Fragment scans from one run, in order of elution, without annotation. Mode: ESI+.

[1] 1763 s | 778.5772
mz[778.572]=100; mz[763.552]=6; mz[762.563]=13; mz[761.563]=21; mz[627.467]=6; mz[591.528]=11; mz[570.571]=4; mz[570.432]=16; mz[569.404]=21; mz[554.296]=5; mz[483.341]=7; mz[443.269]=14; mz[413.361]=4; mz[411.352]=6; mz[388.287]=5; mz[336.265]=7; mz[335.269]=7; mz[317.238]=8; mz[305.156]=5; mz[291.224]=19; mz[288.255]=5; mz[121.064]=7

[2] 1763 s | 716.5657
mz[714.619]=4; mz[714.444]=7; mz[713.438]=7; mz[703.488]=4; mz[589.360]=4; mz[585.299]=4; mz[578.338]=5; mz[540.395]=4; mz[529.267]=5; mz[524.478]=6; mz[505.333]=10; mz[504.319]=16; mz[503.319]=100; mz[474.187]=4; mz[473.203]=7; mz[459.274]=9; mz[455.337]=4; mz[447.285]=4; mz[341.348]=7; mz[283.291]=7; mz[266.092]=4; mz[117.089]=4

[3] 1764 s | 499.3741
mz[497.496]=84; mz[497.365]=56; mz[496.499]=81; mz[483.384]=20; mz[482.396]=26; mz[462.328]=20; mz[461.325]=22; mz[455.348]=19; mz[427.322]=34; mz[415.254]=22; mz[397.249]=34; mz[371.224]=27; mz[353.232]=33; mz[349.272]=35; mz[329.312]=25; mz[315.178]=31; mz[309.196]=35; mz[305.242]=35; mz[291.232]=100; mz[285.279]=20; mz[283.172]=18; mz[133.088]=68

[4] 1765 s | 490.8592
mz[488.429]=100; mz[470.317]=23; mz[458.313]=48; mz[457.325]=31; mz[456.331]=24; mz[455.328]=47; mz[449.355]=40; mz[448.360]=50; mz[447.362]=97; mz[446.356]=33; mz[445.347]=79; mz[443.352]=27; mz[441.348]=32; mz[437.285]=40; mz[433.271]=23; mz[425.346]=30; mz[416.321]=22; mz[357.144]=26; mz[319.141]=46; mz[311.260]=38; mz[281.214]=22; mz[114.124]=23

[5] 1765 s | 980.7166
mz[980.703]=100; mz[966.690]=5; mz[965.686]=6; mz[964.678]=15; mz[963.676]=8; mz[921.771]=4; mz[833.979]=4; mz[701.448]=4; mz[541.538]=8; mz[541.421]=6; mz[540.523]=13; mz[529.318]=4; mz[522.377]=5; mz[521.448]=6; mz[512.943]=4; mz[463.396]=4; mz[424.360]=4; mz[315.222]=5; mz[309.293]=4; mz[289.181]=4; mz[277.117]=4; mz[116.073]=4

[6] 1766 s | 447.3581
mz[447.357]=100; mz[445.354]=62; mz[431.382]=2; mz[429.326]=4; mz[427.358]=2; mz[413.297]=4; mz[385.339]=2; mz[336.285]=2; mz[311.267]=2; mz[295.241]=2; mz[273.220]=2; mz[107.086]=2; mz[105.077]=2; mz[93.064]=3

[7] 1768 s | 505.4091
mz[503.429]=100; mz[473.344]=6; mz[467.317]=7; mz[465.336]=7; mz[463.241]=10; mz[461.368]=17; mz[460.369]=8; mz[459.360]=17; mz[457.354]=14; mz[447.330]=6; mz[440.331]=8; mz[432.351]=7; mz[425.346]=7; mz[407.342]=9; mz[367.253]=6; mz[333.247]=17; mz[315.225]=17; mz[313.272]=11; mz[288.971]=7; mz[267.212]=9; mz[107.081]=7; mz[91.055]=11

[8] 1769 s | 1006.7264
mz[1006.738]=100; mz[990.716]=4; mz[989.687]=3; mz[730.523]=4; mz[635.309]=3; mz[566.325]=4; mz[560.309]=3; mz[540.549]=10; mz[465.366]=3; mz[447.380]=3; mz[398.289]=3; mz[388.302]=3; mz[383.326]=3; mz[360.221]=3; mz[359.139]=3; mz[337.750]=4; mz[333.216]=5; mz[329.271]=4; mz[283.285]=4; mz[117.090]=7; mz[102.057]=14; mz[101.059]=93

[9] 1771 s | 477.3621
mz[475.398]=100; mz[459.273]=30; mz[441.320]=16; mz[435.372]=29; mz[434.353]=30; mz[433.356]=46; mz[432.345]=21; mz[431.333]=41; mz[416.279]=16; mz[415.252]=20; mz[372.239]=14; mz[353.238]=16; mz[347.318]=15; mz[334.248]=14; mz[329.290]=21; mz[315.223]=20; mz[314.285]=16; mz[313.273]=18; mz[309.188]=15; mz[285.283]=25; mz[267.238]=12; mz[109.100]=16

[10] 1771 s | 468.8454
mz[466.536]=68; mz[466.353]=100; mz[453.351]=56; mz[452.400]=43; mz[451.324]=31; mz[449.334]=34; mz[433.325]=40; mz[430.332]=34; mz[429.307]=40; mz[427.321]=43; mz[424.384]=28; mz[423.366]=96; mz[421.357]=77; mz[415.351]=39; mz[389.383]=32; mz[376.357]=28; mz[315.196]=39; mz[298.188]=28; mz[289.229]=29; mz[283.176]=75; mz[105.063]=34; mz[96.079]=53

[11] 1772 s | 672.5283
mz[672.526]=84; mz[670.606]=6; mz[669.528]=4; mz[657.486]=4; mz[655.512]=4; mz[499.356]=4; mz[461.297]=6; mz[460.288]=23; mz[459.284]=100; mz[415.247]=6; mz[399.258]=4; mz[397.234]=3; mz[353.235]=3; mz[343.261]=3; mz[337.162]=3; mz[327.750]=4; mz[327.220]=3; mz[309.188]=4; mz[283.166]=4; mz[274.164]=3; mz[101.060]=7

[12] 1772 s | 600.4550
mz[598.539]=100; mz[598.406]=64; mz[597.566]=29; mz[584.487]=37; mz[582.395]=23; mz[557.420]=25; mz[503.422]=18; mz[465.337]=33; mz[449.329]=21; mz[443.333]=22; mz[441.352]=17; mz[416.260]=37; mz[415.246]=25; mz[413.362]=20; mz[411.340]=24; mz[407.307]=24; mz[397.240]=19; mz[393.289]=17; mz[299.257]=29; mz[291.217]=36; mz[117.090]=31; mz[97.072]=21

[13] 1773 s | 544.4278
mz[542.546]=50; mz[541.543]=100; mz[528.403]=5; mz[527.399]=19; mz[451.341]=5; mz[345.284]=4; mz[336.264]=7; mz[335.261]=21; mz[325.199]=7; mz[312.306]=5; mz[311.184]=9; mz[305.247]=11; mz[301.256]=5; mz[292.236]=4; mz[291.235]=17; mz[287.236]=8; mz[285.295]=4; mz[284.271]=4; mz[283.260]=4; mz[267.163]=5; mz[121.065]=4; mz[105.068]=3

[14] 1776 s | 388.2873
mz[388.286]=100; mz[370.270]=7; mz[126.056]=9; mz[124.080]=3; mz[109.045]=3; mz[108.046]=79

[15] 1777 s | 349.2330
mz[349.235]=100; mz[347.241]=2; mz[333.297]=1; mz[333.196]=2; mz[331.207]=1; mz[316.253]=2; mz[315.284]=2; mz[314.282]=7; mz[313.280]=33; mz[311.232]=1; mz[306.152]=1; mz[305.240]=1; mz[304.139]=1; mz[303.243]=1; mz[302.179]=2; mz[298.258]=3; mz[260.096]=1; mz[152.094]=2; mz[109.101]=1; mz[96.103]=2; mz[95.079]=1; mz[91.052]=3

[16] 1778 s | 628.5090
mz[628.506]=44; mz[626.579]=5; mz[626.399]=4; mz[625.367]=3; mz[615.443]=9; mz[611.460]=5; mz[429.375]=4; mz[417.259]=4; mz[416.259]=21; mz[415.257]=100; mz[371.211]=3; mz[355.223]=3; mz[327.213]=5; mz[101.057]=10

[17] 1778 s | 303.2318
mz[301.302]=85; mz[295.067]=92; mz[288.268]=45; mz[285.175]=98; mz[258.172]=68; mz[220.898]=28; mz[165.117]=45; mz[113.074]=9; mz[111.087]=43; mz[109.080]=68; mz[105.066]=100

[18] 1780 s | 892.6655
mz[878.627]=65; mz[877.632]=100; mz[876.624]=68; mz[565.310]=73; mz[538.471]=38; mz[526.240]=36; mz[493.462]=37; mz[465.330]=42; mz[459.346]=54; mz[427.410]=37; mz[407.195]=35; mz[397.315]=38; mz[370.380]=41; mz[353.767]=50; mz[342.353]=73; mz[341.357]=39; mz[336.262]=40; mz[274.176]=45; mz[259.162]=40; mz[118.091]=44; mz[117.100]=41; mz[57.061]=35

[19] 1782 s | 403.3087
mz[401.327]=40; mz[366.282]=34; mz[347.213]=35; mz[346.237]=30; mz[339.319]=41; mz[321.293]=31; mz[318.234]=40; mz[316.924]=36; mz[311.285]=30; mz[300.238]=38; mz[299.272]=96; mz[296.248]=49; mz[295.220]=100; mz[292.263]=32; mz[291.267]=35; mz[273.162]=31; mz[259.151]=41; mz[248.164]=36; mz[221.778]=34; mz[171.143]=47; mz[109.123]=31; mz[101.056]=80

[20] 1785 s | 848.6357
mz[848.633]=100; mz[833.600]=30; mz[832.629]=58; mz[831.615]=19; mz[520.401]=8; mz[519.342]=13; mz[485.287]=9; mz[449.387]=11; mz[448.361]=21; mz[447.348]=24; mz[446.360]=8; mz[431.317]=11; mz[425.276]=14; mz[407.280]=10; mz[403.321]=9; mz[391.218]=9; mz[374.212]=9; mz[373.189]=30; mz[369.364]=15; mz[329.309]=16; mz[286.282]=9; mz[133.102]=10

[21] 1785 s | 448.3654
mz[446.359]=100; mz[433.354]=12; mz[431.360]=15; mz[429.363]=12; mz[428.329]=12; mz[416.281]=23; mz[413.365]=9; mz[412.294]=13; mz[410.356]=14; mz[409.350]=14; mz[405.330]=11; mz[397.380]=10; mz[393.313]=10; mz[387.321]=16; mz[365.287]=9; mz[353.316]=10; mz[285.232]=13; mz[279.262]=17; mz[163.153]=9; mz[111.112]=10; mz[107.076]=11; mz[105.070]=25

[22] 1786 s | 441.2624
mz[439.360]=95; mz[425.354]=62; mz[411.252]=28; mz[408.347]=26; mz[407.358]=100; mz[405.346]=50; mz[391.349]=51; mz[389.338]=55; mz[388.340]=27; mz[378.304]=26; mz[373.333]=39; mz[369.348]=28; mz[362.359]=28; mz[361.343]=46; mz[351.295]=26; mz[348.325]=37; mz[291.227]=29; mz[143.089]=25; mz[137.060]=33; mz[133.083]=26; mz[107.083]=54; mz[99.037]=28

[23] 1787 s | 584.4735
mz[582.601]=4; mz[582.499]=4; mz[568.451]=4; mz[567.446]=4; mz[372.232]=17; mz[371.230]=100; mz[327.207]=4; mz[311.179]=8; mz[291.235]=4

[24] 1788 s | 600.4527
mz[598.566]=66; mz[598.429]=67; mz[585.422]=32; mz[583.431]=24; mz[540.402]=25; mz[523.389]=38; mz[465.348]=46; mz[451.355]=24; mz[416.250]=31; mz[415.247]=67; mz[408.305]=37; mz[407.317]=76; mz[371.218]=24; mz[353.246]=22; mz[350.262]=37; mz[349.272]=53; mz[305.248]=43; mz[295.217]=30; mz[292.219]=27; mz[291.218]=100; mz[262.200]=26; mz[117.094]=81

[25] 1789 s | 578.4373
mz[576.548]=100; mz[575.445]=23; mz[560.393]=28; mz[545.406]=15; mz[541.393]=22; mz[532.454]=25; mz[531.438]=24; mz[523.391]=27; mz[501.370]=30; mz[466.374]=15; mz[465.347]=34; mz[425.311]=16; mz[417.331]=17; mz[407.304]=58; mz[367.262]=19; mz[350.265]=20; mz[349.253]=91; mz[343.211]=18; mz[291.213]=100; mz[283.172]=20; mz[270.224]=18; mz[117.092]=98

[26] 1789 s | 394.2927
mz[394.298]=100; mz[392.327]=3; mz[380.296]=1; mz[378.203]=1; mz[377.318]=4; mz[376.254]=2; mz[361.300]=2; mz[359.217]=1; mz[353.763]=2; mz[347.309]=1; mz[345.384]=1; mz[339.181]=1; mz[325.266]=1; mz[305.308]=1; mz[303.257]=1; mz[279.227]=1; mz[277.128]=1; mz[269.251]=2; mz[252.047]=1; mz[123.081]=1; mz[105.073]=3; mz[98.091]=2

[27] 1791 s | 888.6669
mz[875.550]=55; mz[837.395]=51; mz[812.561]=43; mz[706.425]=41; mz[591.432]=41; mz[507.336]=40; mz[497.370]=40; mz[449.368]=79; mz[448.807]=62; mz[447.798]=100; mz[425.825]=43; mz[423.298]=88; mz[410.295]=45; mz[399.279]=60; mz[363.191]=43; mz[351.268]=66; mz[343.746]=43; mz[328.755]=97; mz[322.241]=41; mz[306.733]=62; mz[279.726]=43; mz[101.063]=90

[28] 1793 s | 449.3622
mz[449.364]=100; mz[447.365]=47; mz[407.312]=1; mz[107.082]=2; mz[105.074]=2; mz[95.088]=2

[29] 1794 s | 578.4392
mz[576.557]=58; mz[576.408]=17; mz[575.498]=18; mz[547.341]=12; mz[540.417]=12; mz[533.447]=13; mz[531.411]=16; mz[524.386]=15; mz[523.378]=20; mz[482.380]=11; mz[466.330]=20; mz[465.342]=55; mz[445.357]=12; mz[425.312]=20; mz[408.300]=25; mz[407.299]=100; mz[367.278]=18; mz[350.261]=15; mz[349.257]=66; mz[291.220]=91; mz[118.102]=11; mz[117.090]=83

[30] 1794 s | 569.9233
mz[567.602]=30; mz[566.559]=13; mz[555.424]=7; mz[554.433]=10; mz[553.420]=9; mz[552.397]=13; mz[545.381]=8; mz[534.453]=7; mz[533.446]=10; mz[530.471]=8; mz[527.426]=10; mz[425.357]=7; mz[372.231]=14; mz[371.227]=100; mz[366.305]=7; mz[353.228]=11; mz[327.199]=14; mz[315.174]=9; mz[283.264]=25; mz[109.104]=8; mz[107.086]=7; mz[99.039]=8

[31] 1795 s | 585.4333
mz[583.459]=7; mz[571.415]=5; mz[567.424]=3; mz[543.482]=5; mz[373.236]=5; mz[372.236]=20; mz[371.230]=100; mz[355.218]=3; mz[333.216]=4; mz[327.205]=7; mz[311.183]=8; mz[291.230]=6; mz[284.257]=5; mz[283.263]=19; mz[101.061]=20

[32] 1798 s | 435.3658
mz[433.353]=100; mz[381.367]=3; mz[95.081]=5

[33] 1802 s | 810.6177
mz[810.622]=34; mz[540.394]=34; mz[523.396]=43; mz[467.354]=36; mz[466.356]=33; mz[465.356]=39; mz[434.382]=30; mz[424.324]=39; mz[407.308]=86; mz[391.280]=41; mz[369.382]=34; mz[358.268]=37; mz[349.274]=46; mz[329.266]=44; mz[320.232]=30; mz[308.257]=33; mz[300.226]=57; mz[299.722]=55; mz[291.213]=100; mz[271.705]=41; mz[271.209]=40; mz[270.702]=65

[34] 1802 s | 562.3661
mz[560.515]=100; mz[560.321]=25; mz[559.488]=24; mz[545.367]=13; mz[543.470]=13; mz[519.450]=19; mz[518.444]=17; mz[517.441]=27; mz[455.333]=13; mz[427.311]=14; mz[426.308]=15; mz[425.304]=55; mz[423.308]=19; mz[408.346]=13; mz[407.313]=14; mz[343.223]=13; mz[307.267]=19; mz[291.231]=12; mz[284.259]=15; mz[283.261]=65; mz[101.062]=39; mz[95.087]=12

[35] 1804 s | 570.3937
mz[568.599]=32; mz[568.471]=27; mz[567.613]=17; mz[553.429]=17; mz[552.367]=21; mz[534.365]=50; mz[434.331]=17; mz[433.332]=33; mz[416.328]=20; mz[415.323]=52; mz[397.324]=20; mz[388.324]=25; mz[387.324]=100; mz[375.323]=12; mz[371.228]=59; mz[369.317]=29; mz[341.316]=15; mz[316.155]=12; mz[287.272]=21; mz[120.046]=24; mz[107.087]=12; mz[105.069]=16

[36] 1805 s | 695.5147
mz[693.486]=6; mz[692.631]=6; mz[692.519]=5; mz[679.483]=7; mz[551.494]=5; mz[476.298]=21; mz[475.303]=100; mz[465.341]=6; mz[420.237]=11; mz[419.238]=26; mz[407.298]=8; mz[364.173]=8; mz[363.173]=30; mz[349.259]=10; mz[328.736]=6; mz[308.114]=6; mz[307.105]=41; mz[299.713]=5; mz[291.217]=9; mz[251.047]=13; mz[117.091]=10; mz[101.067]=5

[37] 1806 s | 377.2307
mz[375.269]=27; mz[359.302]=20; mz[358.285]=15; mz[350.379]=10; mz[344.313]=10; mz[343.373]=9; mz[340.280]=38; mz[328.174]=11; mz[312.138]=15; mz[307.278]=9; mz[305.157]=27; mz[303.198]=10; mz[301.250]=12; mz[295.207]=13; mz[279.100]=11; mz[273.274]=9; mz[266.245]=30; mz[156.143]=100; mz[108.088]=11; mz[105.067]=19; mz[100.076]=9; mz[96.081]=9

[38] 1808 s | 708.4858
mz[706.474]=62; mz[691.418]=58; mz[664.453]=36; mz[663.440]=41; mz[523.459]=73; mz[521.429]=37; mz[369.362]=41; mz[357.767]=38; mz[342.763]=46; mz[341.346]=43; mz[335.258]=37; mz[328.754]=60; mz[309.213]=68; mz[295.699]=44; mz[295.169]=38; mz[292.231]=53; mz[291.223]=75; mz[284.727]=100; mz[276.207]=46; mz[163.080]=52; mz[101.060]=42; mz[91.050]=77

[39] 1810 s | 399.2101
mz[399.211]=100; mz[397.333]=22; mz[383.318]=3; mz[382.331]=3; mz[381.313]=5; mz[380.353]=2; mz[365.310]=4; mz[363.331]=7; mz[362.297]=2; mz[361.370]=2; mz[357.154]=2; mz[347.299]=2; mz[345.345]=2; mz[311.293]=2; mz[300.147]=2; mz[299.166]=2; mz[295.223]=7; mz[277.218]=2; mz[123.119]=2; mz[107.081]=2; mz[105.072]=2; mz[95.084]=3

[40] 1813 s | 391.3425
mz[389.292]=31; mz[375.309]=83; mz[375.168]=32; mz[373.295]=26; mz[362.318]=18; mz[347.148]=19; mz[345.224]=21; mz[336.234]=19; mz[333.286]=38; mz[329.204]=30; mz[327.159]=20; mz[319.269]=19; mz[317.165]=21; mz[312.330]=18; mz[307.138]=19; mz[269.242]=100; mz[124.081]=33; mz[111.059]=26; mz[110.060]=20; mz[109.116]=23; mz[98.056]=20; mz[87.040]=25

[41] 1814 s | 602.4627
mz[600.562]=100; mz[599.508]=13; mz[586.438]=24; mz[585.433]=71; mz[451.354]=31; mz[415.255]=13; mz[379.224]=10; mz[345.276]=22; mz[336.272]=14; mz[335.256]=44; mz[325.200]=24; mz[312.293]=10; mz[312.185]=20; mz[311.296]=27; mz[311.186]=40; mz[309.218]=9; mz[305.251]=34; mz[293.181]=14; mz[291.229]=27; mz[287.244]=10; mz[283.261]=33; mz[105.079]=9

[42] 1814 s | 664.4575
mz[662.504]=26; mz[661.599]=20; mz[648.422]=14; mz[607.396]=14; mz[465.336]=9; mz[423.306]=10; mz[383.149]=10; mz[381.347]=11; mz[380.323]=24; mz[339.209]=10; mz[335.248]=13; mz[315.214]=11; mz[311.306]=12; mz[310.283]=23; mz[309.281]=100; mz[299.729]=12; mz[295.159]=15; mz[291.226]=18; mz[283.268]=27; mz[163.080]=24; mz[117.090]=12; mz[91.053]=17

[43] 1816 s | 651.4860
mz[649.437]=100; mz[648.461]=35; mz[633.580]=18; mz[614.473]=20; mz[598.459]=15; mz[537.480]=30; mz[465.343]=63; mz[424.329]=19; mz[408.296]=17; mz[407.303]=29; mz[399.260]=17; mz[349.255]=51; mz[339.231]=18; mz[311.295]=25; mz[307.257]=38; mz[291.222]=52; mz[283.266]=30; mz[262.189]=29; mz[117.093]=29; mz[109.100]=29; mz[105.070]=16; mz[95.089]=19

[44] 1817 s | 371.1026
mz[369.423]=100; mz[369.295]=100; mz[368.432]=38; mz[356.274]=11; mz[355.347]=11; mz[354.311]=15; mz[353.275]=11; mz[351.257]=14; mz[338.289]=10; mz[336.277]=15; mz[335.296]=52; mz[333.276]=14; mz[324.332]=18; mz[317.283]=23; mz[312.309]=25; mz[311.293]=81; mz[283.254]=22; mz[111.048]=13; mz[109.095]=15; mz[106.089]=82; mz[105.071]=11; mz[91.054]=14

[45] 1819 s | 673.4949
mz[671.598]=34; mz[671.459]=22; mz[657.520]=15; mz[656.503]=50; mz[655.495]=93; mz[540.419]=15; mz[531.408]=22; mz[523.384]=24; mz[465.367]=34; mz[459.294]=28; mz[423.293]=17; mz[407.293]=83; mz[369.373]=34; mz[350.269]=24; mz[349.255]=49; mz[325.234]=17; mz[311.324]=33; mz[309.218]=19; mz[291.217]=100; mz[285.278]=20; mz[133.085]=31; mz[117.092]=72

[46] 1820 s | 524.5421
mz[524.539]=100; mz[522.519]=24; mz[521.481]=6; mz[509.400]=6; mz[508.456]=2; mz[491.383]=2; mz[483.388]=2; mz[481.363]=3; mz[479.437]=4; mz[477.424]=3; mz[469.503]=1; mz[449.247]=2; mz[328.203]=2; mz[327.205]=19; mz[312.322]=2; mz[311.296]=5; mz[300.285]=1; mz[284.271]=1; mz[283.255]=3; mz[283.185]=3; mz[268.292]=6; mz[95.081]=2

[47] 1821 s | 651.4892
mz[649.627]=58; mz[649.490]=77; mz[648.469]=35; mz[604.403]=20; mz[537.481]=38; mz[523.365]=29; mz[513.388]=29; mz[466.351]=20; mz[465.354]=30; mz[407.295]=100; mz[397.267]=19; mz[366.286]=20; mz[356.272]=19; mz[349.263]=96; mz[311.287]=26; mz[292.731]=31; mz[291.223]=99; mz[284.266]=19; mz[283.264]=43; mz[117.088]=72; mz[105.069]=29; mz[95.083]=20

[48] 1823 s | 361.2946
mz[359.279]=52; mz[358.967]=100; mz[345.233]=46; mz[344.313]=50; mz[342.249]=50; mz[330.229]=47; mz[326.392]=41; mz[305.158]=88; mz[302.153]=40; mz[301.247]=40; mz[298.242]=41; mz[289.128]=38; mz[283.161]=39; mz[262.236]=41; mz[120.046]=41; mz[119.090]=49; mz[108.070]=48; mz[105.066]=38; mz[103.060]=71; mz[98.059]=39; mz[95.081]=49; mz[91.050]=42

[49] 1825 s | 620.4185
mz[620.422]=100; mz[618.599]=14; mz[618.440]=6; mz[617.588]=6; mz[604.370]=4; mz[603.369]=5; mz[523.438]=3; mz[505.335]=8; mz[485.365]=3; mz[483.333]=3; mz[477.254]=6; mz[313.275]=3; mz[310.292]=7; mz[309.275]=40; mz[307.156]=5; mz[291.235]=8; mz[289.147]=5; mz[163.079]=4; mz[133.098]=5; mz[121.072]=3; mz[105.071]=3; mz[91.052]=11

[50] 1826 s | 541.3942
mz[539.535]=15; mz[539.414]=17; mz[538.539]=19; mz[525.388]=14; mz[524.426]=40; mz[523.423]=100; mz[493.434]=6; mz[479.388]=6; mz[435.380]=8; mz[414.329]=5; mz[413.324]=17; mz[329.299]=15; mz[328.209]=13; mz[327.199]=74; mz[309.208]=7; mz[286.281]=10; mz[285.278]=23; mz[283.257]=9; mz[283.184]=11; mz[102.061]=7; mz[101.060]=52; mz[95.083]=5

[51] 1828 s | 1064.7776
mz[1064.777]=100; mz[1062.812]=3; mz[625.330]=2; mz[532.405]=2; mz[524.541]=2; mz[461.364]=2; mz[411.364]=2; mz[338.337]=2; mz[333.216]=3; mz[291.241]=2; mz[283.269]=2; mz[115.075]=2; mz[102.062]=5; mz[101.059]=54

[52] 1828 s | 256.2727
mz[130.165]=100; mz[121.102]=84; mz[120.062]=60; mz[111.044]=82

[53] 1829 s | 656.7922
mz[654.601]=100; mz[642.506]=18; mz[641.476]=42; mz[639.536]=20; mz[638.490]=18; mz[541.383]=17; mz[465.372]=20; mz[460.287]=27; mz[459.279]=86; mz[442.294]=24; mz[411.353]=18; mz[407.300]=18; mz[353.218]=21; mz[349.771]=20; mz[320.761]=23; mz[315.291]=33; mz[307.106]=22; mz[283.261]=45; mz[267.158]=16; mz[133.087]=19; mz[117.099]=27; mz[101.058]=95

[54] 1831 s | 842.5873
mz[842.587]=23; mz[827.555]=9; mz[826.747]=4; mz[826.564]=25; mz[825.581]=11; mz[682.600]=3; mz[681.623]=7; mz[680.614]=5; mz[447.359]=3; mz[443.338]=4; mz[435.369]=3; mz[411.367]=5; mz[369.362]=3; mz[341.334]=4; mz[311.309]=4; mz[295.685]=4; mz[285.276]=5; mz[284.264]=52; mz[283.264]=100

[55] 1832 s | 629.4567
mz[627.545]=31; mz[626.604]=27; mz[611.459]=35; mz[529.458]=21; mz[523.387]=21; mz[469.357]=48; mz[466.351]=19; mz[465.333]=32; mz[441.315]=18; mz[416.262]=26; mz[415.257]=100; mz[408.319]=19; mz[407.304]=22; mz[349.251]=34; mz[341.354]=20; mz[320.743]=17; mz[309.223]=20; mz[292.232]=19; mz[291.215]=38; mz[283.267]=33; mz[117.094]=62; mz[101.073]=29

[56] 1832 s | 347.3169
mz[345.330]=33; mz[345.206]=65; mz[331.272]=66; mz[330.267]=45; mz[329.254]=66; mz[328.214]=100; mz[319.273]=29; mz[317.246]=47; mz[316.349]=39; mz[313.305]=53; mz[304.249]=48; mz[302.377]=38; mz[301.246]=31; mz[289.274]=68; mz[274.010]=33; mz[272.220]=29; mz[257.238]=31; mz[144.074]=35; mz[133.087]=47; mz[115.045]=43; mz[111.129]=27; mz[105.045]=57

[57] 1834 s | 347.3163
mz[345.231]=100; mz[331.292]=56; mz[330.149]=44; mz[329.263]=55; mz[310.293]=49; mz[305.230]=45; mz[302.146]=38; mz[299.248]=42; mz[284.248]=46; mz[249.152]=36; mz[153.124]=48; mz[135.128]=36; mz[133.084]=41; mz[132.100]=46; mz[123.121]=47; mz[120.038]=45; mz[113.128]=36; mz[111.141]=49; mz[103.074]=64; mz[99.100]=59; mz[98.984]=38; mz[95.087]=37

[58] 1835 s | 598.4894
mz[596.561]=29; mz[596.408]=26; mz[583.441]=9; mz[582.467]=12; mz[581.459]=32; mz[580.390]=8; mz[465.340]=9; mz[448.366]=9; mz[447.369]=25; mz[415.251]=22; mz[407.339]=12; mz[389.333]=18; mz[311.299]=14; mz[311.179]=12; mz[309.287]=26; mz[309.199]=17; mz[305.258]=10; mz[302.270]=26; mz[301.275]=100; mz[283.235]=10; mz[279.183]=10; mz[133.087]=13

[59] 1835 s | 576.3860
mz[574.543]=24; mz[573.463]=10; mz[558.462]=6; mz[533.438]=5; mz[532.441]=5; mz[531.413]=22; mz[485.371]=5; mz[425.311]=6; mz[407.291]=8; mz[345.209]=7; mz[335.265]=6; mz[315.186]=7; mz[310.283]=22; mz[309.278]=100; mz[291.221]=14; mz[283.260]=8; mz[267.175]=5; mz[163.077]=11; mz[117.090]=13; mz[101.065]=6; mz[95.086]=5; mz[91.048]=20

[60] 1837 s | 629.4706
mz[627.425]=31; mz[612.475]=23; mz[598.466]=26; mz[465.342]=69; mz[430.377]=35; mz[415.249]=100; mz[411.338]=31; mz[408.318]=24; mz[407.307]=75; mz[393.363]=27; mz[349.258]=52; mz[327.200]=32; mz[323.206]=25; mz[309.232]=33; mz[292.215]=25; mz[291.218]=97; mz[290.216]=23; mz[283.260]=38; mz[265.157]=25; mz[133.088]=33; mz[117.093]=89; mz[101.063]=23

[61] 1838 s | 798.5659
mz[798.562]=43; mz[783.534]=6; mz[782.533]=18; mz[781.533]=15; mz[765.562]=5; mz[763.614]=3; mz[409.321]=5; mz[371.255]=3; mz[358.287]=3; mz[357.281]=6; mz[356.265]=11; mz[355.263]=20; mz[341.338]=4; mz[337.248]=4; mz[308.242]=5; mz[285.255]=4; mz[284.266]=33; mz[283.262]=100

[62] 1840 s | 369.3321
mz[367.371]=42; mz[367.224]=51; mz[350.277]=23; mz[328.099]=26; mz[325.241]=32; mz[324.335]=29; mz[318.288]=25; mz[307.289]=23; mz[301.276]=31; mz[300.251]=53; mz[299.268]=100; mz[282.258]=29; mz[281.263]=23; mz[268.271]=23; mz[263.235]=37; mz[260.078]=31; mz[177.114]=23; mz[141.093]=27; mz[119.083]=29; mz[113.089]=31; mz[105.066]=47; mz[104.053]=25

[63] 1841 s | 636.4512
mz[634.618]=55; mz[633.440]=15; mz[620.563]=20; mz[619.545]=33; mz[618.389]=13; mz[603.470]=13; mz[540.413]=12; mz[382.221]=18; mz[381.224]=43; mz[380.231]=21; mz[379.213]=65; mz[369.379]=36; mz[349.271]=18; mz[333.234]=14; mz[311.328]=24; mz[307.251]=17; mz[291.207]=22; mz[283.248]=27; mz[269.243]=22; mz[262.193]=14; mz[117.087]=17; mz[101.058]=100

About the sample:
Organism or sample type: Micromonospora aurantiaca
MS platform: micrOTOF-Q II
Preparation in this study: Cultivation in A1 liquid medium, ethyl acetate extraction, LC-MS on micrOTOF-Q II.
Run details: medium: A1 liquid medium; material: culture extract; extract: ethyl acetate
Dataset: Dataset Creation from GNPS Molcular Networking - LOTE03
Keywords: Marine, Bacteria
